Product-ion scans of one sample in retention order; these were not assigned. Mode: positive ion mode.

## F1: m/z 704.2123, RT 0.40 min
127.0380 11
145.0498 45
163.0606 137
164.0633 10
272.0644 28
281.0727 23
325.1142 61
343.1249 18
344.0887 11
353.0929 55
362.0969 303
363.1016 27
365.1056 999
366.1087 63

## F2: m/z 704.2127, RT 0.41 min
127.0390 12
145.0495 54
163.0603 130
164.0626 14
263.0587 11
272.0659 37
281.0712 23
325.1128 50
343.1255 13
344.0876 11
353.0913 58
362.0971 282
363.0995 26
365.1056 999
366.1095 70

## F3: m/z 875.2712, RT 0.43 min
272.0654 13
281.0690 14
353.0912 61
362.0966 999
363.0998 63
364.0950 20
533.1555 116
533.6558 67
534.1591 21

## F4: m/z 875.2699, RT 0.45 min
281.0703 10
353.0936 60
362.0973 999
363.0998 85
364.0929 27
533.1548 133
533.6566 52
534.1599 22

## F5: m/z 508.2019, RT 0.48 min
101.0583 10
103.0558 26
104.0598 12
120.0802 999
120.1489 12
121.0837 102
130.0837 10
131.0499 51
145.0506 23
148.0752 13
149.0578 58
150.0606 17
163.0591 64
164.0667 19
166.0857 605
167.0527 19
167.0904 56
191.0418 11
264.0711 29
337.0926 10
344.0847 11
347.0925 11
365.1050 80

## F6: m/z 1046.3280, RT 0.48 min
163.0598 65
181.0737 12
325.1135 33
326.1214 29
343.1255 51
344.1246 15
353.0889 16
360.1508 12
362.0962 999
363.0998 103
364.0918 16
365.1067 167
366.1051 31
366.1348 20
533.1545 423
533.6573 181
534.1523 74
534.6510 28
535.1486 14

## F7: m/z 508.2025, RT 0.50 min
77.0443 10
91.0372 13
103.0521 20
120.0800 999
121.0847 82
127.0373 22
131.0493 48
138.0579 11
149.0594 38
163.0571 28
164.0610 14
166.0859 474
167.0544 12
167.0919 75
168.0897 11
191.0352 28
200.0454 18
204.0837 17
264.0612 12
281.0652 11
345.0897 12
365.1040 118
493.1451 11

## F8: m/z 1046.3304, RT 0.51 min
163.0610 61
325.1140 66
343.1257 54
344.1281 13
362.0972 999
363.0995 60
364.0939 28
365.1051 200
366.1092 15
533.1528 416
533.6561 197
534.1578 46
534.6482 15
535.1485 17
704.2146 14
704.7242 12

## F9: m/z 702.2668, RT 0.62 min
91.0388 27
97.0317 22
127.0372 19
128.0414 15
129.1120 13
145.0499 142
163.0608 484
164.0619 48
191.0351 31
200.0477 20
204.0884 19
223.0295 16
263.0577 30
269.0258 13
272.0604 41
281.0698 62
321.0528 17
325.1138 179
343.1288 50
344.0823 33
344.1202 15
353.0917 213
357.2145 56
362.0975 999
362.2646 15
363.1048 70
365.1071 302
533.1484 17

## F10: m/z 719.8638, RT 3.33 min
102.0561 430
158.0918 237
175.1201 505
183.1455 999
201.0761 207
209.1041 229
215.1394 244
217.0859 221
238.0846 229
254.1546 215
272.1367 369
382.2577 327
383.1671 210
407.2093 215
409.8012 229
411.9131 226
477.2268 221
530.2545 218
576.2575 295
588.3417 242
591.2771 216
644.0248 216
692.3849 261
692.7294 480
693.7935 526
716.3881 252

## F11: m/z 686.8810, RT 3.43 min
119.0825 537
178.0481 163
183.1481 629
195.0767 468
202.1244 164
205.1212 234
211.1428 334
230.1144 999
252.1097 319
282.1820 546
308.1871 156
334.1860 289
351.2065 185
365.2074 551
365.7043 292
379.1718 224
405.2244 186
413.7302 246
420.2265 137
448.2307 421
462.2474 136
519.2629 161
570.8375 145
572.3267 466
572.8386 181
658.3644 138
666.3596 173
667.3466 158

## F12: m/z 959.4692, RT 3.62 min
102.0507 18
171.1150 29
183.1487 140
185.1672 16
189.1236 68
211.1453 148
217.0809 14
230.1663 14
268.1828 17
284.1571 19
286.1763 999
287.1805 182
288.1851 19
384.2314 19
385.2436 31
401.2465 24
729.3508 36
825.6590 21
830.3903 19
830.6317 17
858.4162 14
858.6423 17
858.9047 54
887.9334 19
888.6836 22
898.4830 14

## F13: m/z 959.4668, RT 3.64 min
171.0781 67
183.1490 269
184.1537 44
185.1605 48
189.1246 191
199.0760 33
211.1460 236
215.1469 33
240.0914 45
286.1772 999
287.1773 289
288.1777 52
304.8647 36
385.2516 80
386.2479 64
494.2140 39
787.8742 55
788.1139 38
809.8896 39
826.3832 38
830.1239 37
830.6424 38
858.3917 93
858.6493 49
858.9072 76
859.1650 66
898.4647 34

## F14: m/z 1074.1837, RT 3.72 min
183.1466 195
189.1196 112
199.0693 53
211.1464 262
244.0939 80
286.1763 999
287.1803 311
288.1794 65
314.2061 53
385.2435 92
386.2437 99
558.2851 53
619.4971 68
750.9867 55
765.6486 52
768.8811 61
807.3375 52
840.2418 66
845.3607 64
845.7197 87
896.7320 52
908.4178 60
937.1047 52
939.8167 61
940.4374 85
979.1247 138
979.4615 125
1031.4225 56

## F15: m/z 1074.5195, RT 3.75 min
115.0379 69
134.0663 61
183.1481 88
189.1229 92
211.1438 164
286.1784 999
287.1760 62
341.1817 62
430.1603 72
445.2280 73
506.2825 59
673.3312 65
676.6336 65
686.4106 98
707.8507 69
775.3562 54
795.6574 66
848.3245 66
868.3793 53
869.7258 80
874.9529 56
895.7750 62
896.4029 71
896.7433 57
902.0861 54
979.1151 69
979.4431 152
990.9716 71

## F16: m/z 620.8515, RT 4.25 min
167.9346 34
247.9332 46
248.9762 30
269.9347 54
269.9970 35
274.9279 31
287.9511 34
289.9416 83
290.9277 32
311.9487 29
331.9544 128
349.9647 40
351.9634 67
353.9564 81
393.9720 230
394.9756 30
395.9683 36
413.9786 132
414.9647 30
415.9736 101
455.9877 219
457.9822 88
475.9968 240
477.9872 385
494.0016 34
540.0047 999
541.0110 118
558.0139 298

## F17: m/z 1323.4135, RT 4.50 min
169.1324 149
197.1279 230
214.1523 86
226.0858 85
296.1997 232
299.1799 88
325.1863 207
396.2270 320
424.2572 300
426.2721 84
448.2304 103
467.3111 85
481.3117 114
495.2943 157
496.2906 127
529.2912 91
608.3773 177
622.3889 149
721.4598 235
784.9532 110
786.4399 97
834.5380 102
835.5528 86
862.4802 263
863.4948 85
1143.6576 116
1156.1144 81
1323.4089 999

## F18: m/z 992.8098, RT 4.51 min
110.0729 440
136.0754 390
169.1325 951
183.1493 624
197.1292 999
205.1179 619
230.1134 512
280.1654 732
298.1759 791
325.1878 519
365.2075 620
396.2255 485
424.2526 390
426.2348 763
448.2297 404
495.2950 358
509.3056 320
572.3316 556
603.3483 560
608.3749 693
659.8861 322
721.4643 540
729.4087 552
740.3754 403
834.5447 379
862.4745 628
863.4799 482
933.5091 341

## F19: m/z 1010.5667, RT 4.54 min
169.1351 538
183.1503 359
197.1261 258
205.1196 250
212.1017 254
230.1134 382
280.1671 846
282.1796 372
325.1861 999
396.2242 794
408.2212 296
413.7293 250
426.2337 541
456.2709 280
509.3079 481
519.2634 263
566.3270 388
572.3288 506
572.8358 642
622.3919 818
666.3455 317
729.4022 368
735.4787 269
854.4106 380
862.4758 599
863.4888 471
933.5162 296
939.5305 276

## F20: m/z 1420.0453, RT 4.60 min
183.1489 859
184.1526 286
185.1647 498
211.1448 409
212.1467 163
213.1604 602
214.1617 218
226.1178 368
310.2135 999
311.2153 281
354.1772 489
395.3003 437
423.2986 233
453.2436 542
552.3156 528
553.3144 136
785.9439 135
862.4849 155
1143.6592 137
1144.6686 146
1362.0054 209
1414.8046 290
1415.0481 583
1415.3013 408
1415.5510 275
1415.8046 319
1416.0626 306
1420.0580 535

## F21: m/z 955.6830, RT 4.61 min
115.0853 173
169.1327 126
183.1494 999
184.1503 160
185.1640 652
186.1681 113
197.1271 115
205.1198 187
211.1443 560
213.1617 545
226.1193 539
228.1328 113
252.1075 130
280.1705 127
282.1754 105
310.2114 386
325.1815 146
339.1664 115
354.1805 361
396.2211 136
415.2563 140
423.2942 227
453.2445 406
552.3137 227
564.3148 144
572.3210 118
663.3814 115
884.4645 144

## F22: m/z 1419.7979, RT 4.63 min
183.1509 621
185.1650 476
186.1658 154
211.1458 433
212.1451 246
213.1598 541
226.1176 136
310.2110 999
311.2196 188
312.2149 153
354.1776 361
395.3056 183
423.3004 296
453.2466 388
552.3124 293
666.3569 140
863.4636 134
1144.6646 192
1361.5217 129
1361.9989 140
1362.2897 247
1414.5588 141
1414.8042 606
1415.0657 317
1415.3130 312
1415.5562 365
1415.8086 249
1419.8102 208

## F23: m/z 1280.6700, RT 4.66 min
169.0981 380
183.1495 389
211.1437 690
217.1345 374
226.1183 778
245.1290 271
268.1653 534
282.1827 362
318.1476 532
340.1626 327
367.2353 435
410.2397 701
437.2214 370
453.2487 351
465.2156 414
473.2366 355
480.3207 335
566.3314 767
578.2992 322
671.3975 266
776.4585 302
1037.5474 329
1038.0498 299
1135.6115 566
1136.1078 999
1136.6093 584
1137.1001 319
1143.6071 251

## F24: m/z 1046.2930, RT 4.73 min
115.0872 230
136.0750 383
169.1348 148
183.1497 381
198.1240 183
211.1456 359
217.1344 276
226.1185 999
233.1305 261
245.1300 166
268.1686 356
282.1791 302
339.1988 187
340.1619 197
367.2326 202
410.2397 363
425.2446 209
453.2433 280
473.2430 251
474.2409 168
566.3344 172
572.3235 147
578.3167 188
677.3911 209
776.4600 157
889.5577 146
965.1146 169
1038.0522 173

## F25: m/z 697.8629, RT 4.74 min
110.0718 129
120.0806 290
136.0749 529
169.0977 178
183.1499 160
197.1266 120
198.1231 267
199.1048 192
211.1420 460
217.1317 201
219.1437 135
226.1202 999
227.1073 457
245.1299 118
261.1261 157
267.1100 135
268.1659 299
318.1418 122
340.1840 250
410.2401 224
411.2252 212
437.2172 234
438.2134 161
451.2162 128
453.2440 280
465.2232 137
473.2362 121
577.3719 209

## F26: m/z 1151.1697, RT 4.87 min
136.0741 334
169.0968 393
183.1465 781
211.1442 759
226.1199 989
233.1276 329
245.1283 322
268.1674 594
318.1440 422
340.1602 999
340.1980 369
344.1953 383
367.2310 411
410.2393 666
437.2214 391
453.2446 462
465.2086 327
473.2352 432
507.2553 293
550.3076 335
566.3235 501
578.2982 542
584.3100 348
677.3948 460
683.3726 355
776.4673 333
889.5593 314
925.4510 315

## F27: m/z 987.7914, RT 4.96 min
115.0862 155
129.1009 134
169.1330 136
183.1472 396
204.0877 124
211.1434 536
217.1326 122
226.1181 999
227.1269 143
257.1225 123
261.1202 125
294.1827 120
309.1612 143
323.1711 206
327.1658 279
339.1998 138
354.1770 211
436.2518 254
448.2345 149
453.2404 115
470.2424 152
507.2244 124
511.2932 142
598.2941 164
624.3661 266
640.3762 136
713.3606 140
729.4147 144

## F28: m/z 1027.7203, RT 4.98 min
86.0953 110
110.0714 128
115.0850 153
169.1343 115
171.1503 134
183.1488 383
198.1250 195
199.1435 188
211.1427 352
226.1180 999
227.1174 158
244.1652 196
309.1534 111
323.1722 265
327.1666 143
339.2007 141
408.2571 181
436.2544 378
469.2776 138
470.2444 131
507.2230 147
511.2855 140
598.2985 215
624.3660 144
687.3784 466
687.8826 296
688.3849 158
697.3710 121

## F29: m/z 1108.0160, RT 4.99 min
101.0684 151
110.0727 200
115.0860 148
171.1120 130
183.1483 607
197.1277 205
198.1259 311
211.1462 360
226.1191 999
226.1527 181
227.1199 232
283.1767 127
310.2148 216
323.1712 225
324.2238 145
339.2046 189
345.1753 154
354.1774 195
367.2308 142
436.2536 537
453.2443 137
470.2361 127
481.2434 132
511.2851 250
598.3023 156
622.3640 128
624.3701 180
906.5104 142

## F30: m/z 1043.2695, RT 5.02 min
110.0697 149
129.1015 111
183.1489 420
198.1233 133
205.1172 116
211.1436 411
212.1463 121
226.1187 999
226.1553 132
227.1202 134
309.1548 158
323.1726 284
327.1666 159
339.1999 143
342.1857 97
354.1777 206
366.1381 130
436.2559 272
440.2490 111
453.2441 134
470.2406 144
507.2190 97
511.2876 200
598.3021 161
624.3771 166
697.3710 134
862.4735 106
873.5518 127

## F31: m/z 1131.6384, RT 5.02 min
110.0716 126
115.0859 117
138.0529 99
169.1313 139
183.1470 369
197.1285 101
211.1440 283
226.1189 999
226.1552 169
227.1176 107
280.1658 114
309.1577 122
323.1713 248
327.1639 196
339.2080 111
354.1784 130
408.2579 125
436.2531 398
453.2430 113
507.2256 163
511.2863 161
552.3095 109
598.2962 124
599.2997 96
624.3688 145
862.4757 95
905.4864 112
1060.6241 112

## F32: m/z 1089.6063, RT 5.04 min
115.0870 120
183.1482 396
198.1237 169
211.1441 454
226.1188 999
245.1288 164
268.1649 211
318.1432 129
323.1698 219
325.1829 113
339.2008 167
340.1628 241
354.1746 200
410.2376 127
436.2558 277
453.2481 144
470.2466 136
473.2418 122
511.2864 134
533.3086 145
566.3223 106
578.2991 112
598.2957 145
677.3961 145
776.4704 125
889.5363 115
1059.6202 110
1060.6138 108

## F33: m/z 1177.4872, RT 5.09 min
115.0885 78
169.0953 68
183.1481 203
198.1234 133
211.1431 277
226.1197 999
226.1542 108
227.1212 86
323.1706 173
341.1811 486
342.1858 118
408.2634 88
410.2394 81
436.2551 182
437.2542 79
470.2433 69
507.2208 101
511.2849 150
598.3080 84
624.3689 214
640.3931 69
788.4030 68
887.4755 84
905.4872 110
906.4737 83
1059.6221 118
1173.5896 67
1173.8906 68

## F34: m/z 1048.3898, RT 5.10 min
136.0743 165
183.1497 627
198.1260 304
211.1448 459
215.1407 156
226.1183 999
226.1550 147
227.1153 174
243.1469 174
260.1074 168
281.1664 149
309.1568 142
323.1748 229
324.2267 158
327.1739 263
354.1777 234
355.1766 201
359.2078 151
408.2572 171
436.2521 205
440.2482 181
452.2861 205
470.2457 145
511.2858 177
533.3094 147
905.4843 169
946.5339 231
947.5312 155

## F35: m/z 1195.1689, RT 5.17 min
183.1493 427
185.0906 263
211.1443 520
226.1196 999
268.1299 998
286.1411 824
309.1566 275
323.1715 478
327.1670 323
339.2000 239
354.1784 295
371.2296 393
381.2128 766
382.2181 243
399.2233 633
436.2570 756
437.2563 245
453.2472 251
470.2394 284
507.2270 273
511.2850 408
598.3025 327
624.3704 329
697.3696 296
1059.6182 321
1060.5992 394
1143.6515 420
1144.6559 252

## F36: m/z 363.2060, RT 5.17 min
112.9724 20
145.9411 14
146.9967 16
180.9785 13
183.0699 107
194.9789 13
201.0791 135
203.0537 16
204.1088 15
209.9225 16
219.0901 219
219.1406 19
223.0822 12
231.0891 16
237.1015 999
238.1021 79
239.1033 21
249.8762 15
255.1121 155
261.1211 17
265.1448 15
283.9921 14
309.9972 12
311.0868 15
322.9549 12
345.0894 15
347.0954 14
363.2101 24

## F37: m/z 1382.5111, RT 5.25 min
169.0977 286
211.1440 430
226.1191 438
268.1684 480
318.1434 231
340.1649 293
367.2355 423
410.2395 772
460.2236 222
465.2086 295
473.2377 422
480.3146 307
566.3261 492
578.2980 498
584.3120 465
682.3692 266
683.3742 290
736.3624 368
776.4648 229
889.5518 223
961.4860 327
1167.6069 390
1168.6018 284
1284.6909 347
1285.7179 226
1363.7303 999
1364.7286 844
1365.7416 378

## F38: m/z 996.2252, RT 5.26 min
110.0729 164
169.1337 175
183.1488 520
197.1279 191
211.1445 353
212.1403 143
226.1182 999
226.1555 250
230.1137 173
257.1234 148
268.1275 406
286.1390 299
323.1727 375
327.1651 256
339.2036 143
354.1774 386
371.2249 178
381.2161 358
399.2246 304
436.2599 311
453.2508 161
507.2267 151
572.3276 185
598.3082 235
624.3717 306
697.3733 314
729.4077 151
946.5381 151

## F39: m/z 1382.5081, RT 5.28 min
169.0956 260
211.1426 262
226.1199 592
244.1657 315
268.1662 515
318.1452 290
340.1645 270
367.2327 497
410.2407 496
453.2456 376
465.2129 366
473.2423 337
480.3176 320
566.3287 367
578.2986 369
584.3014 359
584.8051 328
682.3628 261
683.3730 270
736.3618 340
737.3712 239
776.4669 308
1167.5991 285
1284.6930 387
1285.7086 292
1363.7267 999
1364.7267 622
1365.7375 402

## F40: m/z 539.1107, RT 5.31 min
131.0002 47
165.0511 62
184.0730 80
186.0818 60
186.9907 54
228.9744 45
258.9345 50
266.1571 48
269.0366 56
304.2567 52
365.8923 60
372.0417 65
373.0909 47
398.0806 62
420.0822 47
422.0845 56
423.0936 46
423.2776 46
446.1728 54
450.0898 59
450.9107 56
456.0015 50
480.1016 138
481.1048 51
509.2912 53
517.4294 46
537.1202 57
539.1149 999

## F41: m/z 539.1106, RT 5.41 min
134.9726 45
155.9890 54
177.0742 50
184.0765 62
240.9783 49
261.0343 45
281.0026 49
291.0407 47
335.1708 41
337.1035 65
348.0984 39
350.7580 42
353.9908 52
361.0487 64
422.0921 41
450.0517 41
451.0930 67
452.0887 50
453.0948 71
464.1008 55
480.0951 199
481.0967 97
482.0939 59
485.0912 54
496.1001 43
509.0951 64
537.0961 89
539.1086 999

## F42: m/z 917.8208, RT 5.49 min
115.0856 224
159.0912 240
183.1498 429
197.1373 265
211.1431 145
226.1196 999
226.1547 307
233.1379 169
280.1705 203
308.2007 170
323.1726 242
340.2037 158
342.1852 182
354.1772 194
396.2218 183
408.2618 158
444.2344 149
453.2534 166
507.2236 232
511.2844 334
550.3420 184
553.3216 143
598.2990 233
604.3376 150
624.3571 185
625.3806 181
640.3769 289
862.4816 199

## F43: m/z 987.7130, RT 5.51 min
115.0871 215
183.1503 517
197.1279 259
209.0958 152
211.1431 310
226.1188 999
226.1547 212
245.1316 136
271.1485 152
309.1581 138
354.1791 310
430.7636 153
436.2544 445
437.2585 145
453.2512 268
470.2456 175
507.2240 190
511.2840 227
572.8291 181
578.2622 151
624.3685 288
626.3869 143
631.3738 190
640.3770 191
640.8747 137
753.4430 167
889.5262 168
903.0032 142

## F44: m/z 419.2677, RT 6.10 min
211.1001 156
212.1047 18
229.1118 172
230.1161 24
247.1218 696
248.1251 80
249.1248 11
265.1320 999
266.1368 100
267.1414 18
283.1440 137
284.1458 12
383.2450 11
401.2634 17
419.2691 21

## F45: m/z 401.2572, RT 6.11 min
195.1313 12
211.1010 101
212.1039 15
229.1113 135
230.1143 12
231.1425 22
247.1219 683
247.2939 10
248.1261 75
249.1538 69
250.1520 12
265.1327 999
266.1366 116
267.1372 14
283.1443 105
385.2829 12

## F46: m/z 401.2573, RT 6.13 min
81.0719 22
105.0312 20
117.9593 19
155.0139 15
208.9715 15
211.1024 160
213.0688 16
213.1392 22
227.0940 16
229.1119 236
233.1051 15
241.0131 21
247.1225 628
248.1250 55
249.1289 25
249.1524 57
265.1316 999
265.2244 32
265.3043 17
266.1374 78
267.1351 31
268.1336 17
283.1094 16
283.1407 94
288.1548 27
317.1778 15
383.1779 15
401.2568 21

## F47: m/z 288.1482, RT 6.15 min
102.9859 38
127.9435 44
143.0883 57
148.9774 42
155.0373 37
169.0639 35
177.0080 44
211.0673 37
211.0997 170
215.0948 38
223.0662 49
229.1125 396
242.1335 36
245.1199 39
247.1229 879
249.1221 67
251.1152 41
263.0881 42
265.1325 999
266.1376 202
271.0003 43
281.1187 42
283.1415 119

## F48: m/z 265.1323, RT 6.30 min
154.9450 78
170.9118 59
172.9955 80
177.1224 66
182.0404 60
190.9571 58
193.0404 55
211.0971 75
217.0767 57
229.1127 196
230.1112 105
247.1224 256
248.1268 71
259.2943 59
261.0667 61
265.1335 999

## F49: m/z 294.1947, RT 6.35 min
95.0479 38
98.9759 43
103.0219 70
108.0600 38
109.0978 49
112.0264 225
116.9849 110
118.9976 32
121.0315 61
131.0015 511
131.0949 49
149.0125 678
153.0031 45
167.0224 618
185.0290 42
186.9864 33
187.0749 47
223.0495 493
224.0488 43
239.1295 154
241.1324 32
253.1774 37
257.1429 328
258.1443 65
265.1263 34
275.1515 999
276.1598 155
279.1458 35

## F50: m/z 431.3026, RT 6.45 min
95.0873 70
109.1020 61
112.0271 202
116.9865 42
121.0332 37
131.0005 501
149.0120 467
167.0225 571
183.1776 102
185.0339 79
203.1110 195
212.1163 67
223.0494 999
224.0552 87
239.1310 176
257.1414 201
257.2100 79
275.1535 820
276.1572 96
293.1643 371
294.1922 250
294.6975 44
313.1649 86
331.1786 563
332.1816 129
349.1890 633
350.1935 121
367.2085 42

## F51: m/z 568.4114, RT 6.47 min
112.0277 14
149.0141 12
167.0225 33
183.1739 28
203.1126 178
204.1135 12
212.1160 29
223.0483 86
239.1355 11
257.1465 11
257.2128 30
275.1572 31
292.1938 10
293.1626 20
293.2073 11
294.1947 275
294.6955 101
295.1987 17
296.1886 10
297.2040 999
298.2092 34
303.1983 12
313.1675 12
331.1800 89
332.1862 11
349.1909 84
350.1973 27

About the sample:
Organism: Homo sapiens
Acquired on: maXis
Method: positive ESI, C18 RP-UPLC, maXis Impact, 10 uL injection
Material: breast milk
Clinical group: healthy
Extract: methanol-water (4:1)
Keywords: breast milk, GNPS, SEED CMI
